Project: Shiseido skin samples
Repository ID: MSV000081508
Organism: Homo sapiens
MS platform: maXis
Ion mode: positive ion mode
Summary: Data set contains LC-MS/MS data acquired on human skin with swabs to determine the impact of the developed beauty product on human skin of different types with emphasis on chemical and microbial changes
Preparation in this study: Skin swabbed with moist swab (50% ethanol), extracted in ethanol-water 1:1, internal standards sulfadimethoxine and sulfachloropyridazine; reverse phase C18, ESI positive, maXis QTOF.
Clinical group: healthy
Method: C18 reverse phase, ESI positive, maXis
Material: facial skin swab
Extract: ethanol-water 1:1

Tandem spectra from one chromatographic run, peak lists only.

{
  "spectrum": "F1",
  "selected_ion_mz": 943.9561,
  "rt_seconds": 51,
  "moz": [441.8639,606.7280,626.7369,666.7275,668.7900,729.6113,790.0852,797.6285,902.0042],
  "y": [100,73,52,96,70,19,72,60,82]
}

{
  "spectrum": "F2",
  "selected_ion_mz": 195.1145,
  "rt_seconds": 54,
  "moz": [89.0594,134.0902,140.9584,158.9664,166.0371,176.9791,177.0917],
  "y": [35,18,12,13,11,100,9]
}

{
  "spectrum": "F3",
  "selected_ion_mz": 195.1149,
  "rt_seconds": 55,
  "moz": [119.0235,120.9401,133.0830,141.9545,158.9755,167.0473,176.9813,177.0990,177.9234,177.9825],
  "y": [16,4,16,8,18,18,100,11,8,13]
}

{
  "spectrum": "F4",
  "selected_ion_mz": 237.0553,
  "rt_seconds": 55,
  "moz": [120.0802,191.0586,191.9447,192.0671,209.0679,211.0128,214.9975,217.9361,219.0543,221.2639],
  "y": [26,96,43,54,93,33,39,40,100,31]
}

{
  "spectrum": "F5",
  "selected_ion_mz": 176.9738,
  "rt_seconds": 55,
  "moz": [158.9663,159.9723],
  "y": [100,64]
}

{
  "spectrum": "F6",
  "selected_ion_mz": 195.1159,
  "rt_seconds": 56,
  "moz": [88.9063,88.9524,89.0577,101.0555,107.0700,138.0676,140.9607,154.0563,163.0372,167.1045,175.9713,176.9825,177.9332,178.9885],
  "y": [27,25,45,45,40,23,23,49,31,28,28,100,23,25]
}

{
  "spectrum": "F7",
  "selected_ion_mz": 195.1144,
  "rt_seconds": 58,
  "moz": [89.0585,130.9997,133.0837,135.0422,136.8947,157.9733,176.9785,177.1101],
  "y": [12,16,31,15,8,19,100,18]
}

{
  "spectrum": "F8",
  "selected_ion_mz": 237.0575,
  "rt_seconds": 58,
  "moz": [97.0617,115.0071,133.0147,149.0105,151.0263,163.0679,179.0691,186.0802,189.0385,191.9406,194.9396,194.9585,209.0688,219.0514,219.7994,219.8742,221.8015,225.9951,235.0878],
  "y": [30,14,24,30,21,18,22,31,15,27,12,6,38,100,21,8,7,13,20]
}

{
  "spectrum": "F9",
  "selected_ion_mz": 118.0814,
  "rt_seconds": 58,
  "moz": [82.0157,100.0435,101.9468,118.0847],
  "y": [31,20,10,100]
}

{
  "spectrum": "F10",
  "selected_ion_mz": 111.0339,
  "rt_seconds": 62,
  "moz": [74.9762,88.0220,97.0230,99.0087],
  "y": [31,100,25,47]
}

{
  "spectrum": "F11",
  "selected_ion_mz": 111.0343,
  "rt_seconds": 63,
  "moz": [74.9725,90.0057,97.0255,97.1167,99.0103,111.0377],
  "y": [75,21,81,29,100,81]
}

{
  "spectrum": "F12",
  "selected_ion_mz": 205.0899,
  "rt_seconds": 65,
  "moz": [118.0657,144.0856,146.0617,170.0623,183.0754,186.9634,188.0703,188.1431,189.0717,189.1290,190.0861,193.1258,202.9814],
  "y": [5,3,11,5,4,5,100,5,16,4,4,8,4]
}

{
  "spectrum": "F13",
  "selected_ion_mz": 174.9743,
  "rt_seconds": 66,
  "moz": [88.9501,124.9927,129.0996,141.0871,157.9966,172.0193,174.9759],
  "y": [26,20,23,20,33,5,100]
}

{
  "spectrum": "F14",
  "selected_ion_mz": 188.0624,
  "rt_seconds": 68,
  "moz": [117.0748,144.0035,145.1004,146.0600,162.0166,170.9648],
  "y": [19,23,26,100,41,37]
}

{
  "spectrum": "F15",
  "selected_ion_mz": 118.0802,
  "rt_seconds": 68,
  "moz": [115.0589],
  "y": [100]
}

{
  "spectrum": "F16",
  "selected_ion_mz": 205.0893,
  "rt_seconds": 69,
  "moz": [131.0344,132.0737,146.0615,147.0621,152.9589,159.0922,162.0848,170.9600,177.0144,177.9827,182.9762,183.0150,187.1030,188.0712,189.0732,190.0809,190.9760],
  "y": [4,3,8,8,4,5,4,3,5,3,2,2,2,100,20,2,3]
}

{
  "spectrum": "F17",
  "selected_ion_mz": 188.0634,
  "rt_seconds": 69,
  "moz": [141.1134,144.0786,156.8322,159.9672,162.0048,180.0203],
  "y": [64,46,11,59,100,56]
}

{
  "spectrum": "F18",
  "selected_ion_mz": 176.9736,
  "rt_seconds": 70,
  "moz": [97.0054,106.9894,133.9750,141.9579,149.0148,157.9991,158.9678,159.9636,159.9806,160.8772,160.9786,174.9672],
  "y": [36,71,39,75,100,67,96,68,83,11,22,80]
}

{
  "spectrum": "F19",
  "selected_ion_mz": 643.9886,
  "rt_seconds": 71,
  "moz": [284.0672,396.7553,448.8495,472.3753,531.8216,546.6783,548.8838,560.2807,563.7609],
  "y": [17,24,36,100,18,66,44,35,64]
}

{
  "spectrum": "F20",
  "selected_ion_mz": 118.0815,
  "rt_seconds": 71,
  "moz": [109.0280,118.0849],
  "y": [14,100]
}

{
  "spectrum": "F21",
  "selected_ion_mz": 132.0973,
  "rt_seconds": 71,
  "moz": [86.0960,92.0221,113.9619],
  "y": [100,7,41]
}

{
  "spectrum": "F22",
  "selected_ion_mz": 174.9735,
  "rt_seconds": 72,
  "moz": [108.0384,115.0343,125.0038,145.0873,153.9766,156.9684,157.0936,158.0029,158.9985],
  "y": [7,41,20,37,25,52,29,100,19]
}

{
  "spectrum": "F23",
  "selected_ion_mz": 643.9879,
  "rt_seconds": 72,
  "moz": [262.9166,323.9978,361.1063,366.8807,466.8846,467.6949,512.3501,545.9259,639.7830],
  "y": [100,16,22,62,55,67,45,55,30]
}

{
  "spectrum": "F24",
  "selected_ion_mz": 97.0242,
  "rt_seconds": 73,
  "moz": [97.0069],
  "y": [100]
}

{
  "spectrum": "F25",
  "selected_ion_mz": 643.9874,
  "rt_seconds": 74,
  "moz": [312.8129,353.9396,383.0008,394.9226,437.8136,447.9536,493.8561,495.3163,497.8437,577.7783,614.2249,641.8705],
  "y": [10,67,53,47,13,17,100,34,57,54,94,37]
}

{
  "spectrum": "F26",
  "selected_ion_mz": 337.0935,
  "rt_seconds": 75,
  "moz": [205.0990,221.9644,231.0813,233.7675,247.1180,274.0464,298.8503,318.9044,321.0807],
  "y": [85,79,45,59,78,31,57,88,100]
}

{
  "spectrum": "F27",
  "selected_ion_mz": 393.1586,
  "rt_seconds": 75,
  "moz": [168.9864,178.8133,267.2652,268.1595,348.1794,356.8946,371.8743,371.9020],
  "y": [44,15,44,35,55,71,100,98]
}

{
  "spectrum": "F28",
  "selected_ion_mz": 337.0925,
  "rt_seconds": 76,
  "moz": [212.1056,216.1795,225.1045,274.1171,274.8795,276.1902,283.8812,296.7098,298.8141,300.8172,301.0929,307.1682,308.9058,327.8977,335.1197,335.2445],
  "y": [56,18,84,68,89,71,52,81,28,28,73,33,43,100,44,63]
}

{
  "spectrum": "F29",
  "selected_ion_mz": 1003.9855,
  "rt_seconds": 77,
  "moz": [479.8929,516.8979,577.0613,742.6614,761.6705,762.1812,805.7340,822.2069,858.6920,872.6394,884.6260,943.9944,944.9819,945.0200,945.8541,945.9895],
  "y": [22,10,4,17,26,16,4,12,15,15,11,100,10,11,7,10]
}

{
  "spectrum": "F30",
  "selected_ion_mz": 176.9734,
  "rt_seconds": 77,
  "moz": [90.9762,101.0832,106.9912,124.0183,124.9996,128.9531,131.9746,133.1281,133.9758,136.0716,136.1394,143.9811,154.0835,157.9720,158.0004],
  "y": [46,46,46,35,100,38,53,39,56,87,9,64,32,50,94]
}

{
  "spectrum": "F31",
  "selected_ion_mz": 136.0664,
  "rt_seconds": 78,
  "moz": [136.0714,136.1139],
  "y": [100,2]
}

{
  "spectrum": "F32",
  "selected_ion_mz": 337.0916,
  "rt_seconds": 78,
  "moz": [169.9111,191.0899,224.1095,243.0874,250.9397,260.9126,274.2957,309.1345,318.9098,319.2892,319.3906,320.9261,335.2167],
  "y": [15,65,100,33,29,79,65,26,50,52,74,44,50]
}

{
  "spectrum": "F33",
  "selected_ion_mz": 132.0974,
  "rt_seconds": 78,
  "moz": [86.0943,87.7868,132.0996],
  "y": [47,29,100]
}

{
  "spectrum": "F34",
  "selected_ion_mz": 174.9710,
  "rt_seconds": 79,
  "moz": [106.9911,125.0016,130.0561,156.9727,157.9588,158.0031,174.9736],
  "y": [17,18,26,15,20,64,100]
}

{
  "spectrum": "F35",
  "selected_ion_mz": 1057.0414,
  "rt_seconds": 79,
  "moz": [136.0726,138.1270,451.3723,670.6353,835.1525,852.2063,895.1124,906.5885,922.0046,943.9922,944.0676,945.0033,996.6149],
  "y": [43,10,11,13,14,10,4,2,7,100,15,13,8]
}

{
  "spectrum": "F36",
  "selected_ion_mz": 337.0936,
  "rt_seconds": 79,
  "moz": [83.9245,97.0247,101.0590,115.0739,176.0232,262.9283,276.9574,279.0620,287.1817,317.2056,335.1270],
  "y": [15,59,62,55,69,100,49,54,60,63,84]
}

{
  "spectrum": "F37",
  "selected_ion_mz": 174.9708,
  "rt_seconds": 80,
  "moz": [106.9882,148.0275,156.9593,157.9716,157.9931,158.9740],
  "y": [100,84,80,80,70,83]
}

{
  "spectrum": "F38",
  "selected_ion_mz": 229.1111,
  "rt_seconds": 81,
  "moz": [85.1005,115.0847,118.0861,132.0784,175.1088,183.1105,193.9295,205.0121,211.9856],
  "y": [5,22,100,35,23,39,39,27,9]
}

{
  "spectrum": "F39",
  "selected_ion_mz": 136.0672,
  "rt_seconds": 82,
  "moz": [78.4756],
  "y": [100]
}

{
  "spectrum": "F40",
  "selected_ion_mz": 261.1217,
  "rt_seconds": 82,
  "moz": [86.0947,125.0963,147.0421,153.9507,176.9002,237.0644],
  "y": [84,76,76,100,69,76]
}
